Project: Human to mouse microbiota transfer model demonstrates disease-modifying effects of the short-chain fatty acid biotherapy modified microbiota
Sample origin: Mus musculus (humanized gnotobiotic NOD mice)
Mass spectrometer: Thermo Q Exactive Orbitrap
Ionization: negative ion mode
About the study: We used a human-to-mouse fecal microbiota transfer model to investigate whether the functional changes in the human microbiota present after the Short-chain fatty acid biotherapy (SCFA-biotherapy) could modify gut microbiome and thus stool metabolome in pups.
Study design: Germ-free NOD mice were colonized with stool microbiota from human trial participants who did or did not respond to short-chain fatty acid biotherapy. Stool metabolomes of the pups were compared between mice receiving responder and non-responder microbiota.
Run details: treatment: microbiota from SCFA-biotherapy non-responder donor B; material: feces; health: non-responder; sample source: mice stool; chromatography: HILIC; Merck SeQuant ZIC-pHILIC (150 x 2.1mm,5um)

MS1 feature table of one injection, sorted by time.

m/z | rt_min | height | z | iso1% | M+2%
208.0472 | 12.41 | 3.7e5 | - | - | -
283.0680 | 12.41 | 3.0e5 | - | - | -
244.0208 | 12.41 | 2.9e5 | - | - | -
350.1087 | 12.41 | 2.5e5 | - | - | -
187.1087 | 12.42 | 1.6e6 | - | - | -
216.0988 | 12.42 | 1.2e6 | - | - | -
315.1198 | 12.42 | 4.9e5 | - | - | -
294.1197 | 12.42 | 2.5e5 | - | - | -
414.1386 | 12.42 | 2.5e5 | - | - | -
202.0721 | 12.44 | 1.9e6 | 1 | 8 | -
87.0085 | 12.44 | 3.2e5 | - | - | -
399.1767 | 12.44 | 2.3e5 | - | - | -
245.0666 | 12.45 | 1.4e6 | - | - | -
458.1532 | 12.45 | 3.0e5 | - | - | -
150.0421 | 12.47 | 8.6e5 | - | - | -
185.0930 | 12.47 | 3.5e5 | - | - | -
209.0909 | 12.47 | 2.6e5 | - | - | -
222.0077 | 12.47 | 2.4e5 | - | - | -
180.0777 | 12.48 | 1.8e6 | 1 | 11 | -
320.0986 | 12.48 | 1.3e6 | - | - | -
401.1681 | 12.48 | 8.7e5 | - | - | -
227.0664 | 12.48 | 5.3e5 | - | - | -
87.0085 | 12.48 | 3.6e5 | - | - | -
152.9863 | 12.48 | 2.5e5 | - | - | -
314.0868 | 12.48 | 2.4e5 | - | - | -
278.0880 | 12.50 | 1.1e6 | 1 | 14 | -
136.0879 | 12.50 | 8.9e5 | - | - | -
137.0355 | 12.50 | 6.6e5 | - | - | -
227.0141 | 12.50 | 5.5e5 | - | - | -
200.0677 | 12.51 | 2.3e6 | - | - | -
228.0989 | 12.51 | 1.1e6 | - | - | -
185.0125 | 12.51 | 8.1e5 | - | - | -
239.0560 | 12.51 | 2.9e5 | - | - | -
321.0824 | 12.53 | 9.4e5 | - | - | -
242.1145 | 12.53 | 7.3e5 | - | - | -
213.0880 | 12.53 | 5.3e5 | - | - | -
449.1294 | 12.53 | 5.2e5 | - | - | -
203.9971 | 12.53 | 3.7e5 | - | - | -
174.9681 | 12.53 | 2.9e5 | - | - | -
334.8960 | 12.53 | 2.9e5 | - | - | -
364.1184 | 12.53 | 2.5e5 | - | - | -
242.0525 | 12.53 | 2.4e5 | - | - | -
206.9498 | 12.55 | 1.3e6 | - | - | -
175.0611 | 12.55 | 1.2e6 | - | - | -
333.0285 | 12.55 | 3.7e5 | - | - | -
144.9576 | 12.55 | 2.9e5 | - | - | -
259.0937 | 12.55 | 2.9e5 | - | - | -
679.3570 | 12.55 | 2.5e5 | - | - | -
228.9317 | 12.56 | 1.7e6 | - | - | -
191.0196 | 12.56 | 1.5e6 | - | - | -
158.0821 | 12.56 | 1.2e6 | - | - | -
261.0871 | 12.56 | 6.2e5 | - | - | -
304.0493 | 12.56 | 4.1e5 | - | - | -
346.1131 | 12.56 | 3.9e5 | - | - | -
197.0560 | 12.56 | 3.1e5 | - | - | -
173.0454 | 12.56 | 2.5e5 | - | - | -
281.1259 | 12.56 | 2.4e5 | - | - | -
94.9805 | 12.58 | 1.7e6 | - | - | -
292.1049 | 12.58 | 1.5e6 | - | - | -
249.0050 | 12.58 | 8.0e5 | - | - | -
268.0826 | 12.58 | 7.8e5 | - | - | -
266.0781 | 12.58 | 7.6e5 | - | - | -
365.1351 | 12.58 | 7.3e5 | - | - | -
87.0086 | 12.58 | 3.1e5 | - | - | -
206.0668 | 12.58 | 2.6e5 | - | - | -
155.0349 | 12.58 | 2.6e5 | - | - | -
381.1391 | 12.59 | 1.7e6 | - | - | -
288.0718 | 12.59 | 5.3e5 | - | - | -
314.0707 | 12.59 | 3.9e5 | - | - | -
159.0409 | 12.59 | 3.3e5 | - | - | -
217.1192 | 12.59 | 3.3e5 | - | - | -
369.1654 | 12.59 | 2.8e5 | - | - | -
300.1203 | 12.61 | 1.4e6 | - | - | -
220.0826 | 12.61 | 7.1e5 | - | - | -
276.0731 | 12.61 | 4.7e5 | - | - | -
132.0301 | 12.61 | 4.1e5 | - | - | -
341.1472 | 12.61 | 3.9e5 | - | - | -
182.0129 | 12.61 | 3.2e5 | - | - | -
144.0301 | 12.61 | 2.7e5 | - | - | -
163.0611 | 12.62 | 2.3e6 | 1 | 8 | -
243.0495 | 12.62 | 9.4e5 | - | - | -
215.0673 | 12.62 | 7.2e5 | - | - | -
339.0725 | 12.62 | 2.5e5 | - | - | -
234.0978 | 12.64 | 4.6e5 | - | - | -
136.0509 | 12.64 | 3.5e5 | - | - | -
243.0985 | 12.64 | 3.5e5 | - | - | -
382.1408 | 12.64 | 3.2e5 | - | - | -
155.0019 | 12.65 | 1.1e6 | - | - | -
175.0723 | 12.65 | 1.0e6 | - | - | -
352.0427 | 12.65 | 6.1e5 | - | - | -
154.0145 | 12.65 | 5.3e5 | - | - | -
202.0600 | 12.65 | 4.0e5 | - | - | -
385.1613 | 12.65 | 3.9e5 | - | - | -
160.0978 | 12.65 | 3.1e5 | - | - | -
298.1051 | 12.65 | 3.1e5 | - | - | -
383.1447 | 12.65 | 2.5e5 | - | - | -
215.0328 | 12.65 | 2.4e5 | - | - | -
273.1092 | 12.67 | 1.1e6 | - | - | -
297.1205 | 12.67 | 7.5e5 | - | - | -
168.0777 | 12.67 | 7.3e5 | - | - | -
